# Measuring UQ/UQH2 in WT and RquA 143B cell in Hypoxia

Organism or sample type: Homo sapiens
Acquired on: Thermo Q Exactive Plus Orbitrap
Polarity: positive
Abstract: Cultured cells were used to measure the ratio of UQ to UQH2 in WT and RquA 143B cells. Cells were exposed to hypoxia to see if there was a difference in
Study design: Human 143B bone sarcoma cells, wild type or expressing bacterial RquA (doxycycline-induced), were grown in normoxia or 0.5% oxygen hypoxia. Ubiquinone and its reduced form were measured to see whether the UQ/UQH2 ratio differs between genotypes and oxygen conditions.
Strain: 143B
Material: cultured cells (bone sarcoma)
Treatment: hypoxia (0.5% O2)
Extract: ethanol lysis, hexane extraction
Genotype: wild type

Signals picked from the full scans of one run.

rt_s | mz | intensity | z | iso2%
346 | 800.543 | 3.4e4 | - | -
347 | 850.686 | 4.1e4 | - | -
348 | 638.637 | 5.7e4 | - | -
348 | 798.535 | 3.9e4 | 1 | -
348 | 629.630 | 8.7e4 | - | -
349 | 764.502 | 5.5e4 | - | -
349 | 850.691 | 3.7e4 | - | -
349 | 824.650 | 4.1e4 | - | -
350 | 802.583 | 3.5e4 | - | -
350 | 681.695 | 9.8e4 | 1 | -
350 | 610.516 | 3.7e4 | - | -
350 | 722.489 | 4.9e4 | - | -
351 | 646.635 | 4.2e4 | - | -
351 | 840.514 | 3.4e4 | - | -
351 | 638.638 | 6.1e4 | - | -
351 | 606.631 | 4.8e4 | - | -
351 | 624.621 | 4.1e4 | 1 | -
351 | 704.576 | 3.4e4 | - | -
351 | 636.654 | 3.4e4 | - | -
351 | 798.536 | 4.4e4 | - | -
351 | 722.511 | 4.5e4 | - | -
352 | 624.627 | 3.7e4 | - | -
352 | 764.524 | 5.4e4 | - | -
353 | 606.616 | 5.2e4 | - | -
353 | 813.602 | 5.0e4 | - | -
353 | 802.570 | 3.9e4 | - | -
354 | 901.641 | 1.3e5 | 1 | 29
354 | 800.644 | 4.5e4 | 1 | -
354 | 819.587 | 3.9e4 | - | -
355 | 882.726 | 8.5e4 | 1 | -
355 | 802.586 | 3.9e4 | - | -
355 | 824.646 | 3.9e4 | - | -
355 | 798.535 | 3.8e4 | - | -
355 | 646.647 | 3.3e4 | - | -
355 | 764.504 | 6.4e4 | - | -
355 | 819.580 | 4.1e4 | - | -
356 | 802.587 | 3.8e4 | - | -
356 | 722.511 | 4.2e4 | - | -
357 | 818.576 | 7.6e4 | - | -
357 | 842.627 | 4.4e4 | - | -
